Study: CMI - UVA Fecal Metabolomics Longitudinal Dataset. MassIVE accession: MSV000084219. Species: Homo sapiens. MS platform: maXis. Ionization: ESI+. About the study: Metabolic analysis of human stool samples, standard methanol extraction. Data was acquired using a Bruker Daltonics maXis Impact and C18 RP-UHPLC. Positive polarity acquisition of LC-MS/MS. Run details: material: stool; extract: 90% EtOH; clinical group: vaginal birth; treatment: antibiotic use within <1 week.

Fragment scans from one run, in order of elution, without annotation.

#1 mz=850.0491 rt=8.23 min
(89.057 : 7),
(97.100 : 9),
(119.085 : 7),
(132.049 : 10),
(143.982 : 6),
(155.987 : 8),
(161.034 : 7),
(171.995 : 6),
(175.987 : 8),
(184.017 : 7),
(208.125 : 8),
(225.037 : 7),
(227.923 : 10),
(228.930 : 9),
(234.967 : 6),
(245.938 : 9),
(247.932 : 7),
(248.918 : 20),
(252.037 : 7),
(260.789 : 7),
(286.009 : 7),
(299.058 : 9),
(347.760 : 7),
(379.351 : 9),
(389.259 : 8),
(538.897 : 8),
(543.964 : 11),
(547.964 : 8),
(563.972 : 13),
(579.859 : 6),
(630.352 : 8),
(635.961 : 12),
(675.989 : 14),
(807.996 : 100),
(809.010 : 15),
(809.991 : 7)

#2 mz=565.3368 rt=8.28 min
(96.052 : 7),
(107.090 : 7),
(109.102 : 7),
(127.111 : 10),
(155.027 : 6),
(155.068 : 8),
(167.139 : 7),
(174.099 : 10),
(193.775 : 13),
(199.097 : 6),
(199.169 : 7),
(219.102 : 8),
(219.213 : 9),
(220.026 : 7),
(246.079 : 6),
(265.254 : 16),
(281.294 : 19),
(282.282 : 100),
(283.279 : 19),
(297.128 : 8),
(298.833 : 9),
(299.309 : 51),
(300.309 : 24),
(307.105 : 8),
(309.329 : 25),
(310.315 : 84),
(311.313 : 17),
(327.339 : 31),
(337.108 : 11),
(435.658 : 6),
(466.768 : 7),
(517.723 : 7),
(562.393 : 7),
(562.486 : 15),
(563.492 : 13),
(565.337 : 71)

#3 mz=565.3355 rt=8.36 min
(83.084 : 7),
(84.091 : 12),
(97.103 : 8),
(111.123 : 9),
(137.130 : 8),
(139.116 : 9),
(143.110 : 9),
(147.114 : 10),
(197.166 : 12),
(202.083 : 7),
(208.053 : 11),
(221.218 : 7),
(227.020 : 8),
(241.895 : 7),
(248.252 : 11),
(251.052 : 7),
(265.255 : 21),
(279.254 : 7),
(281.298 : 22),
(282.282 : 62),
(283.293 : 14),
(284.267 : 7),
(299.303 : 16),
(300.316 : 8),
(309.328 : 12),
(310.311 : 74),
(311.314 : 23),
(327.336 : 22),
(338.110 : 7),
(390.804 : 8),
(395.720 : 7),
(437.295 : 7),
(475.995 : 8),
(504.047 : 7),
(562.497 : 25),
(565.339 : 100)

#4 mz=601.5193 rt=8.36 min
(83.088 : 6),
(109.101 : 6),
(115.964 : 6),
(117.089 : 6),
(139.115 : 6),
(140.969 : 6),
(175.129 : 5),
(177.133 : 6),
(179.000 : 8),
(184.075 : 6),
(190.902 : 7),
(191.876 : 6),
(196.977 : 7),
(221.116 : 8),
(223.129 : 7),
(224.063 : 5),
(243.020 : 5),
(247.241 : 7),
(251.189 : 6),
(272.959 : 5),
(313.291 : 6),
(341.157 : 5),
(357.218 : 5),
(359.708 : 6),
(365.143 : 6),
(373.674 : 5),
(378.696 : 7),
(382.985 : 8),
(389.733 : 6),
(411.358 : 7),
(416.289 : 6),
(466.044 : 6),
(502.682 : 7),
(574.036 : 6),
(599.383 : 6),
(601.518 : 100)

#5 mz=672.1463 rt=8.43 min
(81.030 : 23),
(87.042 : 28),
(88.051 : 17),
(99.080 : 30),
(101.098 : 17),
(108.086 : 63),
(117.091 : 100),
(118.101 : 11),
(137.105 : 24),
(150.022 : 10),
(157.126 : 30),
(158.105 : 12),
(161.080 : 11),
(161.120 : 12),
(166.128 : 13),
(175.136 : 22),
(176.140 : 14),
(177.122 : 12),
(186.127 : 27),
(195.152 : 22),
(204.084 : 13),
(215.040 : 12),
(233.172 : 25),
(244.172 : 20),
(254.188 : 16),
(255.162 : 22),
(263.958 : 14),
(291.212 : 21),
(309.229 : 11),
(359.023 : 12),
(431.662 : 11),
(447.295 : 25),
(487.330 : 11),
(505.351 : 11),
(561.349 : 11),
(621.429 : 15)

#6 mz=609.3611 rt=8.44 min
(89.058 : 8),
(124.083 : 10),
(158.060 : 9),
(183.135 : 4),
(188.977 : 9),
(191.000 : 6),
(209.014 : 6),
(213.138 : 10),
(221.136 : 4),
(223.068 : 7),
(225.109 : 13),
(253.144 : 13),
(271.116 : 6),
(276.976 : 6),
(282.269 : 5),
(302.830 : 5),
(315.177 : 8),
(325.900 : 8),
(355.067 : 5),
(387.106 : 8),
(410.266 : 9),
(422.651 : 6),
(424.355 : 7),
(465.359 : 12),
(484.935 : 6),
(497.236 : 6),
(506.342 : 7),
(507.428 : 5),
(530.942 : 5),
(562.927 : 7),
(563.360 : 7),
(564.558 : 8),
(606.424 : 8),
(607.176 : 6),
(607.762 : 5),
(609.359 : 100)

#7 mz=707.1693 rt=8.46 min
(89.059 : 4),
(123.120 : 4),
(134.993 : 5),
(148.981 : 4),
(149.045 : 4),
(180.155 : 5),
(207.034 : 4),
(223.065 : 5),
(226.032 : 4),
(229.040 : 4),
(285.012 : 5),
(287.003 : 7),
(290.812 : 4),
(298.080 : 7),
(299.062 : 9),
(301.054 : 9),
(335.708 : 4),
(349.128 : 4),
(355.067 : 6),
(356.072 : 4),
(358.077 : 4),
(360.027 : 5),
(361.018 : 5),
(365.132 : 15),
(372.103 : 10),
(372.245 : 6),
(373.090 : 5),
(375.088 : 4),
(376.736 : 4),
(400.775 : 4),
(447.123 : 9),
(505.069 : 4),
(642.324 : 5),
(687.470 : 4),
(705.310 : 4),
(707.169 : 100)

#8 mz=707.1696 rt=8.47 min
(81.032 : 3),
(138.093 : 3),
(172.073 : 3),
(184.074 : 3),
(191.129 : 3),
(191.971 : 3),
(209.014 : 3),
(223.064 : 3),
(224.065 : 5),
(225.045 : 8),
(225.065 : 4),
(233.185 : 3),
(248.107 : 3),
(250.975 : 2),
(270.067 : 2),
(297.078 : 3),
(299.067 : 4),
(301.062 : 4),
(355.066 : 4),
(356.071 : 6),
(356.887 : 3),
(357.072 : 9),
(360.034 : 2),
(362.052 : 3),
(365.139 : 10),
(371.103 : 7),
(373.101 : 8),
(374.109 : 7),
(393.218 : 2),
(429.087 : 4),
(431.092 : 4),
(447.120 : 5),
(448.113 : 4),
(505.352 : 3),
(648.114 : 3),
(707.175 : 100)

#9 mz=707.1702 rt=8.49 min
(118.084 : 5),
(133.105 : 6),
(173.051 : 5),
(191.002 : 7),
(191.993 : 4),
(209.030 : 6),
(210.010 : 6),
(223.064 : 4),
(225.035 : 7),
(225.065 : 7),
(226.058 : 7),
(227.041 : 6),
(269.993 : 5),
(281.057 : 6),
(284.035 : 8),
(285.012 : 8),
(286.011 : 10),
(287.005 : 5),
(299.065 : 5),
(300.058 : 5),
(337.099 : 4),
(355.071 : 9),
(356.080 : 8),
(357.067 : 5),
(361.031 : 12),
(365.138 : 8),
(371.105 : 7),
(372.102 : 8),
(372.925 : 4),
(374.086 : 6),
(430.961 : 5),
(431.094 : 9),
(505.339 : 4),
(618.484 : 4),
(643.395 : 4),
(707.173 : 100)

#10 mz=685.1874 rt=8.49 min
(89.059 : 21),
(91.056 : 30),
(99.077 : 17),
(147.065 : 18),
(149.047 : 48),
(167.058 : 29),
(175.138 : 23),
(207.029 : 28),
(222.085 : 19),
(223.071 : 36),
(225.045 : 62),
(239.095 : 30),
(250.969 : 28),
(267.000 : 30),
(268.001 : 18),
(268.980 : 17),
(268.994 : 20),
(281.055 : 19),
(283.041 : 21),
(285.010 : 72),
(286.000 : 19),
(287.010 : 23),
(299.064 : 70),
(341.030 : 21),
(355.066 : 89),
(356.075 : 24),
(357.070 : 46),
(359.030 : 65),
(371.105 : 58),
(372.105 : 24),
(373.095 : 33),
(429.091 : 100),
(430.096 : 33),
(431.084 : 25),
(445.122 : 46),
(621.442 : 24)

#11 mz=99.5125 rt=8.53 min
(78.999 : 8),
(80.000 : 6),
(88.004 : 54),
(89.001 : 18),
(97.011 : 100),
(98.008 : 30)

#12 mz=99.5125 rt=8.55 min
(88.005 : 68),
(89.005 : 9),
(97.009 : 100),
(98.006 : 15)

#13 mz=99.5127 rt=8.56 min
(78.998 : 24),
(88.005 : 99),
(89.000 : 4),
(97.010 : 100),
(98.008 : 37)

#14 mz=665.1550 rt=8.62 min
(77.061 : 7),
(79.066 : 20),
(87.044 : 37),
(89.050 : 11),
(99.078 : 21),
(101.099 : 9),
(108.085 : 26),
(115.076 : 53),
(117.060 : 7),
(117.091 : 100),
(118.095 : 8),
(119.096 : 6),
(135.100 : 20),
(137.104 : 10),
(142.977 : 10),
(151.040 : 7),
(166.132 : 19),
(167.057 : 11),
(175.135 : 78),
(197.120 : 6),
(209.025 : 7),
(211.105 : 7),
(223.060 : 7),
(231.169 : 7),
(233.171 : 17),
(235.241 : 7),
(236.190 : 8),
(244.105 : 7),
(255.913 : 9),
(294.915 : 10),
(300.177 : 8),
(428.249 : 8),
(444.006 : 7),
(483.352 : 7),
(567.322 : 8),
(663.409 : 12)

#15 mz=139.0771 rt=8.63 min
(98.058 : 13),
(100.073 : 6),
(115.968 : 7),
(116.945 : 8),
(136.982 : 7),
(139.076 : 100)

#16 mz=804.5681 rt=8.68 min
(95.089 : 26),
(99.082 : 23),
(101.099 : 28),
(115.079 : 21),
(117.090 : 94),
(134.090 : 29),
(137.106 : 52),
(166.127 : 21),
(175.134 : 67),
(177.115 : 22),
(186.126 : 53),
(206.140 : 46),
(215.147 : 40),
(224.175 : 24),
(233.180 : 42),
(291.219 : 37),
(291.720 : 21),
(313.201 : 22),
(331.207 : 20),
(355.030 : 33),
(371.249 : 41),
(389.256 : 54),
(390.266 : 24),
(447.292 : 100),
(505.339 : 34),
(506.345 : 23),
(563.377 : 44),
(603.410 : 24),
(621.418 : 64),
(679.459 : 85),
(716.592 : 21),
(737.500 : 45),
(738.507 : 33),
(739.517 : 21),
(776.054 : 22),
(795.542 : 21)

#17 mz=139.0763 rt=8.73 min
(115.964 : 11),
(116.973 : 35),
(121.091 : 15),
(126.969 : 12),
(139.078 : 100)

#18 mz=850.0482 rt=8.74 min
(95.011 : 8),
(113.058 : 7),
(117.093 : 5),
(135.114 : 7),
(144.078 : 4),
(157.116 : 5),
(166.952 : 4),
(179.101 : 6),
(185.950 : 7),
(195.120 : 4),
(201.107 : 4),
(203.050 : 5),
(227.929 : 18),
(243.944 : 7),
(245.937 : 14),
(247.934 : 4),
(260.818 : 5),
(271.933 : 5),
(299.926 : 4),
(319.929 : 5),
(320.927 : 5),
(338.924 : 4),
(339.940 : 5),
(342.913 : 6),
(431.956 : 5),
(451.961 : 6),
(523.952 : 5),
(543.968 : 5),
(561.207 : 5),
(659.573 : 4),
(675.980 : 6),
(695.940 : 5),
(808.002 : 100),
(808.991 : 7),
(809.035 : 8),
(809.983 : 4)

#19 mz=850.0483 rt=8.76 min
(167.943 : 8),
(212.915 : 6),
(215.968 : 5),
(225.935 : 4),
(227.926 : 6),
(243.943 : 5),
(245.934 : 13),
(265.257 : 6),
(319.934 : 9),
(357.071 : 4),
(543.964 : 7),
(675.980 : 15),
(807.998 : 100),
(809.007 : 17)

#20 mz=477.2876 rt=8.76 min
(80.949 : 10),
(82.946 : 8),
(99.047 : 8),
(105.068 : 8),
(116.071 : 7),
(132.095 : 9),
(153.001 : 8),
(154.967 : 9),
(155.026 : 10),
(171.018 : 15),
(185.018 : 7),
(189.962 : 8),
(191.866 : 6),
(197.077 : 6),
(252.134 : 8),
(253.018 : 13),
(254.038 : 8),
(257.108 : 7),
(280.124 : 8),
(290.207 : 13),
(293.132 : 9),
(309.109 : 13),
(327.939 : 9),
(361.239 : 9),
(363.172 : 8),
(365.174 : 32),
(371.031 : 8),
(374.265 : 8),
(413.789 : 9),
(421.367 : 8),
(425.422 : 8),
(425.780 : 8),
(431.013 : 8),
(475.307 : 12),
(475.384 : 8),
(477.285 : 100)

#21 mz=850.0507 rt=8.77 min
(96.089 : 4),
(117.091 : 4),
(167.105 : 6),
(173.055 : 5),
(176.139 : 5),
(176.993 : 6),
(177.113 : 4),
(181.934 : 4),
(182.968 : 5),
(208.924 : 5),
(212.910 : 4),
(216.968 : 4),
(227.929 : 6),
(233.179 : 5),
(236.969 : 6),
(245.934 : 9),
(248.918 : 5),
(250.914 : 6),
(265.022 : 5),
(265.260 : 6),
(269.985 : 4),
(277.840 : 4),
(299.937 : 5),
(325.198 : 5),
(332.709 : 4),
(357.066 : 4),
(463.212 : 4),
(471.958 : 9),
(543.957 : 10),
(563.968 : 9),
(675.972 : 15),
(676.039 : 5),
(808.000 : 100),
(809.013 : 29),
(850.051 : 14)

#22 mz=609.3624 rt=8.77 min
(97.064 : 3),
(115.980 : 4),
(118.095 : 5),
(130.940 : 4),
(173.118 : 5),
(183.035 : 3),
(185.161 : 4),
(209.082 : 7),
(227.155 : 4),
(243.081 : 4),
(247.244 : 3),
(270.992 : 3),
(271.116 : 6),
(274.028 : 3),
(291.201 : 4),
(298.306 : 4),
(307.005 : 3),
(311.298 : 8),
(312.292 : 4),
(316.180 : 3),
(328.267 : 5),
(331.130 : 3),
(337.103 : 4),
(353.209 : 5),
(400.981 : 3),
(412.977 : 5),
(441.942 : 4),
(451.169 : 7),
(479.229 : 2),
(563.287 : 4),
(563.348 : 3),
(564.506 : 6),
(595.477 : 3),
(606.559 : 2),
(606.645 : 3),
(609.362 : 100)

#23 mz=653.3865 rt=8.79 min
(93.071 : 9),
(96.035 : 8),
(140.998 : 10),
(149.137 : 11),
(154.997 : 9),
(155.065 : 9),
(185.984 : 8),
(194.953 : 11),
(198.995 : 12),
(227.094 : 8),
(233.187 : 8),
(233.898 : 9),
(257.149 : 11),
(264.269 : 77),
(295.149 : 8),
(297.140 : 8),
(307.222 : 10),
(311.115 : 8),
(311.301 : 22),
(331.128 : 7),
(337.105 : 100),
(338.107 : 27),
(345.280 : 8),
(349.049 : 9),
(358.027 : 10),
(378.713 : 7),
(385.185 : 11),
(399.198 : 8),
(448.223 : 9),
(571.966 : 12),
(603.629 : 8),
(607.359 : 11),
(632.647 : 21),
(642.672 : 8),
(651.456 : 9),
(653.387 : 95)

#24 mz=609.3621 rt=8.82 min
(81.075 : 3),
(82.068 : 3),
(95.088 : 5),
(111.042 : 5),
(118.088 : 6),
(120.939 : 5),
(123.041 : 3),
(130.076 : 4),
(139.072 : 8),
(155.181 : 3),
(172.131 : 4),
(245.226 : 6),
(249.142 : 5),
(251.094 : 4),
(255.131 : 5),
(265.248 : 4),
(266.282 : 4),
(281.085 : 3),
(281.122 : 7),
(286.274 : 4),
(315.179 : 6),
(329.156 : 4),
(338.935 : 4),
(352.713 : 4),
(365.144 : 4),
(385.177 : 3),
(467.312 : 5),
(535.250 : 4),
(540.401 : 3),
(555.674 : 5),
(561.090 : 6),
(564.358 : 5),
(567.656 : 6),
(592.623 : 5),
(607.434 : 4),
(609.360 : 100)

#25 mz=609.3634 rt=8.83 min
(87.044 : 6),
(93.071 : 5),
(97.067 : 5),
(108.082 : 6),
(109.100 : 5),
(115.113 : 4),
(123.082 : 5),
(151.042 : 6),
(151.078 : 5),
(157.097 : 4),
(175.112 : 6),
(191.188 : 5),
(195.109 : 6),
(227.128 : 4),
(255.123 : 4),
(265.108 : 6),
(265.248 : 5),
(266.996 : 4),
(270.966 : 5),
(271.110 : 6),
(291.181 : 4),
(295.106 : 4),
(296.102 : 5),
(296.155 : 5),
(299.069 : 4),
(310.315 : 4),
(315.176 : 4),
(316.129 : 4),
(337.107 : 8),
(426.890 : 4),
(483.939 : 6),
(561.099 : 4),
(563.362 : 6),
(590.581 : 4),
(607.518 : 5),
(609.360 : 100)

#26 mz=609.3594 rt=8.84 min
(113.070 : 4),
(115.076 : 5),
(123.080 : 4),
(132.104 : 3),
(155.034 : 5),
(167.107 : 3),
(174.986 : 3),
(185.074 : 3),
(191.990 : 3),
(215.173 : 4),
(233.127 : 4),
(241.963 : 4),
(243.088 : 6),
(244.163 : 4),
(247.249 : 3),
(248.868 : 4),
(267.123 : 5),
(271.129 : 6),
(271.152 : 4),
(281.010 : 3),
(281.043 : 5),
(291.122 : 4),
(295.163 : 3),
(312.328 : 4),
(321.300 : 4),
(325.310 : 4),
(341.261 : 3),
(351.959 : 5),
(366.138 : 5),
(419.006 : 3),
(443.189 : 3),
(454.986 : 3),
(497.235 : 5),
(522.685 : 4),
(564.936 : 3),
(609.368 : 100)

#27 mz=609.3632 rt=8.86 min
(107.047 : 6),
(117.091 : 5),
(118.997 : 5),
(121.103 : 6),
(123.043 : 5),
(125.130 : 4),
(132.983 : 6),
(135.112 : 5),
(157.120 : 4),
(160.974 : 5),
(170.056 : 5),
(175.139 : 5),
(183.067 : 5),
(193.084 : 4),
(219.172 : 5),
(223.083 : 4),
(228.989 : 5),
(265.177 : 6),
(269.042 : 5),
(285.279 : 4),
(302.827 : 6),
(311.293 : 8),
(311.326 : 6),
(313.305 : 5),
(315.171 : 4),
(350.154 : 4),
(371.116 : 6),
(411.382 : 6),
(452.857 : 4),
(508.154 : 4),
(524.354 : 5),
(543.291 : 4),
(566.313 : 4),
(589.158 : 5),
(607.282 : 5),
(609.360 : 100)

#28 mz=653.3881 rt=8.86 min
(96.079 : 4),
(111.080 : 4),
(125.024 : 4),
(155.030 : 4),
(169.082 : 4),
(175.141 : 4),
(197.081 : 5),
(205.207 : 6),
(211.063 : 5),
(261.124 : 5),
(264.265 : 5),
(265.271 : 5),
(279.089 : 3),
(282.281 : 14),
(291.111 : 5),
(301.754 : 4),
(302.309 : 5),
(307.018 : 3),
(311.298 : 8),
(331.141 : 4),
(337.110 : 54),
(337.793 : 4),
(338.109 : 9),
(341.160 : 5),
(365.139 : 3),
(367.329 : 5),
(398.360 : 5),
(417.313 : 4),
(418.271 : 4),
(577.208 : 5),
(604.619 : 4),
(607.385 : 6),
(633.642 : 5),
(651.519 : 5),
(651.654 : 4),
(653.386 : 100)

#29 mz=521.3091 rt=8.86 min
(80.870 : 10),
(101.061 : 6),
(112.057 : 6),
(123.082 : 9),
(129.089 : 5),
(134.090 : 4),
(138.009 : 8),
(143.959 : 7),
(155.027 : 18),
(167.062 : 5),
(168.026 : 8),
(169.989 : 6),
(172.137 : 5),
(174.011 : 11),
(224.062 : 6),
(260.090 : 6),
(263.204 : 6),
(267.201 : 7),
(268.269 : 9),
(269.996 : 7),
(276.806 : 5),
(300.065 : 6),
(337.161 : 6),
(353.176 : 6),
(371.197 : 6),
(376.124 : 5),
(393.174 : 7),
(409.177 : 5),
(415.048 : 7),
(456.913 : 5),
(487.404 : 5),
(493.853 : 8),
(495.836 : 9),
(518.339 : 6),
(519.355 : 6),
(521.309 : 100)

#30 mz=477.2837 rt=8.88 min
(101.057 : 14),
(109.062 : 9),
(109.103 : 11),
(111.004 : 9),
(121.019 : 10),
(129.150 : 10),
(132.102 : 18),
(133.089 : 20),
(136.072 : 12),
(171.018 : 13),
(180.107 : 12),
(192.017 : 14),
(197.079 : 6),
(205.120 : 10),
(212.046 : 5),
(216.062 : 11),
(239.112 : 15),
(241.119 : 15),
(251.045 : 18),
(254.192 : 13),
(265.134 : 14),
(277.779 : 13),
(309.105 : 5),
(332.979 : 11),
(347.005 : 14),
(352.218 : 12),
(363.170 : 20),
(365.161 : 10),
(403.269 : 12),
(405.183 : 16),
(419.234 : 8),
(431.360 : 9),
(475.243 : 10),
(475.275 : 10),
(475.350 : 9),
(477.285 : 100)

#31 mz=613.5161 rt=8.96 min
(140.046 : 4),
(151.078 : 5),
(157.105 : 15),
(199.849 : 6),
(202.875 : 5),
(203.080 : 6),
(204.152 : 6),
(218.892 : 5),
(220.952 : 8),
(221.109 : 8),
(253.111 : 7),
(271.148 : 5),
(281.049 : 5),
(287.009 : 6),
(295.127 : 5),
(295.154 : 4),
(301.080 : 4),
(308.281 : 5),
(367.333 : 5),
(375.223 : 4),
(380.244 : 8),
(436.658 : 7),
(439.759 : 6),
(444.263 : 7),
(460.240 : 8),
(474.410 : 6),
(564.365 : 6),
(575.534 : 6),
(579.500 : 8),
(610.366 : 74),
(611.268 : 5),
(611.339 : 6),
(611.373 : 5),
(611.480 : 6),
(611.529 : 4),
(613.517 : 100)

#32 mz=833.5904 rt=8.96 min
(81.030 : 22),
(87.046 : 27),
(101.060 : 20),
(117.091 : 100),
(136.067 : 15),
(157.106 : 21),
(157.125 : 60),
(175.133 : 41),
(177.119 : 20),
(181.164 : 16),
(186.126 : 93),
(215.147 : 28),
(233.178 : 32),
(234.185 : 32),
(244.164 : 46),
(263.260 : 21),
(264.268 : 45),
(313.205 : 20),
(331.212 : 23),
(345.971 : 16),
(389.257 : 28),
(390.250 : 17),
(447.300 : 56),
(505.341 : 44),
(506.363 : 16),
(563.378 : 58),
(621.417 : 55),
(622.439 : 22),
(662.461 : 17),
(679.473 : 44),
(737.507 : 38),
(812.773 : 15),
(812.819 : 19),
(813.789 : 26),
(830.499 : 21),
(831.617 : 22)

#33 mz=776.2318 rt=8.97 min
(115.077 : 13),
(137.108 : 15),
(149.045 : 21),
(167.056 : 18),
(194.104 : 14),
(207.032 : 35),
(223.064 : 20),
(225.042 : 30),
(225.931 : 12),
(226.046 : 28),
(248.996 : 13),
(267.004 : 22),
(268.976 : 15),
(281.050 : 22),
(283.033 : 22),
(285.012 : 33),
(297.087 : 31),
(299.064 : 100),
(300.067 : 19),
(301.054 : 21),
(341.026 : 15),
(355.070 : 54),
(359.030 : 18),
(371.099 : 95),
(372.102 : 27),
(373.093 : 34),
(429.085 : 20),
(445.123 : 25),
(447.124 : 12),
(503.113 : 18),
(504.111 : 12),
(561.974 : 21),
(693.989 : 40),
(736.026 : 19),
(766.327 : 13),
(773.548 : 13)

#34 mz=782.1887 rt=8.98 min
(87.043 : 14),
(88.049 : 14),
(99.084 : 14),
(101.096 : 28),
(108.089 : 13),
(117.093 : 92),
(118.095 : 32),
(139.083 : 13),
(146.867 : 15),
(149.048 : 22),
(157.104 : 13),
(162.967 : 14),
(166.120 : 14),
(175.132 : 29),
(176.144 : 13),
(193.078 : 13),
(226.040 : 13),
(233.181 : 21),
(281.064 : 16),
(285.008 : 16),
(300.070 : 23),
(301.062 : 31),
(355.075 : 26),
(355.249 : 15),
(356.073 : 16),
(357.069 : 24),
(358.070 : 20),
(371.098 : 29),
(372.109 : 14),
(373.103 : 20),
(383.287 : 13),
(447.114 : 32),
(466.217 : 15),
(613.513 : 33),
(693.991 : 66),
(782.198 : 100)

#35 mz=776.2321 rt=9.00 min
(99.079 : 15),
(115.077 : 18),
(117.091 : 60),
(175.133 : 38),
(207.033 : 43),
(223.066 : 50),
(225.041 : 64),
(250.971 : 15),
(265.019 : 24),
(267.004 : 37),
(268.979 : 15),
(281.052 : 46),
(282.044 : 17),
(284.052 : 14),
(285.010 : 31),
(287.011 : 28),
(298.086 : 23),
(299.063 : 64),
(300.062 : 17),
(301.063 : 18),
(342.021 : 16),
(355.073 : 52),
(356.072 : 20),
(357.073 : 40),
(359.027 : 31),
(371.100 : 100),
(372.099 : 23),
(373.098 : 24),
(415.044 : 31),
(429.090 : 45),
(431.094 : 15),
(445.117 : 54),
(448.094 : 15),
(503.108 : 16),
(693.992 : 77),
(736.023 : 14)

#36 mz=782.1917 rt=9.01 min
(87.044 : 22),
(108.086 : 50),
(115.078 : 21),
(117.090 : 100),
(119.077 : 19),
(133.085 : 26),
(175.138 : 36),
(186.127 : 19),
(215.156 : 16),
(225.049 : 18),
(226.931 : 15),
(227.048 : 18),
(266.181 : 22),
(267.996 : 27),
(268.991 : 24),
(270.976 : 19),
(283.035 : 21),
(286.006 : 18),
(299.061 : 30),
(300.065 : 21),
(301.050 : 26),
(345.989 : 18),
(349.279 : 19),
(356.071 : 19),
(357.062 : 24),
(361.190 : 19),
(371.103 : 19),
(372.098 : 15),
(373.098 : 20),
(376.104 : 31),
(431.087 : 21),
(432.088 : 17),
(481.280 : 16),
(693.992 : 49),
(695.000 : 23),
(782.188 : 99)

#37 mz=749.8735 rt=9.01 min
(81.030 : 14),
(87.043 : 15),
(99.080 : 25),
(108.086 : 30),
(115.075 : 28),
(117.092 : 100),
(137.109 : 19),
(157.124 : 8),
(159.140 : 7),
(166.127 : 9),
(175.136 : 20),
(186.126 : 6),
(195.149 : 5),
(214.141 : 5),
(215.149 : 14),
(224.171 : 8),
(233.175 : 20),
(244.166 : 8),
(291.217 : 5),
(311.150 : 5),
(432.085 : 4),
(447.291 : 8),
(505.341 : 8),
(506.341 : 7),
(563.372 : 5),
(679.416 : 4)

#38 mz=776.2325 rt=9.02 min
(99.083 : 43),
(102.065 : 17),
(108.085 : 15),
(117.092 : 75),
(124.084 : 24),
(145.092 : 18),
(157.121 : 26),
(165.026 : 18),
(166.127 : 15),
(175.137 : 33),
(177.074 : 15),
(197.119 : 15),
(225.046 : 41),
(239.099 : 18),
(266.999 : 15),
(270.719 : 17),
(281.051 : 25),
(281.072 : 17),
(285.005 : 46),
(299.067 : 38),
(317.941 : 26),
(339.917 : 15),
(341.010 : 15),
(355.070 : 21),
(357.069 : 33),
(371.098 : 53),
(429.099 : 37),
(433.242 : 16),
(445.130 : 19),
(447.133 : 18),
(484.401 : 15),
(554.883 : 21),
(628.911 : 18),
(667.333 : 15),
(693.991 : 100),
(736.048 : 26)

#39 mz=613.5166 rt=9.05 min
(81.069 : 4),
(95.085 : 4),
(117.082 : 3),
(123.115 : 5),
(137.058 : 4),
(137.097 : 5),
(139.078 : 3),
(141.072 : 5),
(143.050 : 4),
(148.123 : 3),
(153.054 : 6),
(160.980 : 4),
(167.059 : 5),
(177.116 : 6),
(223.059 : 4),
(224.016 : 4),
(229.069 : 3),
(253.108 : 5),
(260.122 : 3),
(265.276 : 4),
(267.152 : 3),
(278.282 : 3),
(284.261 : 3),
(285.794 : 3),
(299.061 : 4),
(337.123 : 6),
(371.118 : 3),
(377.240 : 5),
(413.061 : 3),
(459.371 : 3),
(467.820 : 8),
(496.329 : 3),
(564.357 : 3),
(610.365 : 27),
(611.354 : 16),
(613.520 : 100)

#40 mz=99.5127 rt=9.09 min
(79.996 : 12),
(83.997 : 17),
(84.943 : 5),
(88.004 : 100),
(89.007 : 17),
(97.008 : 91),
(98.009 : 15)
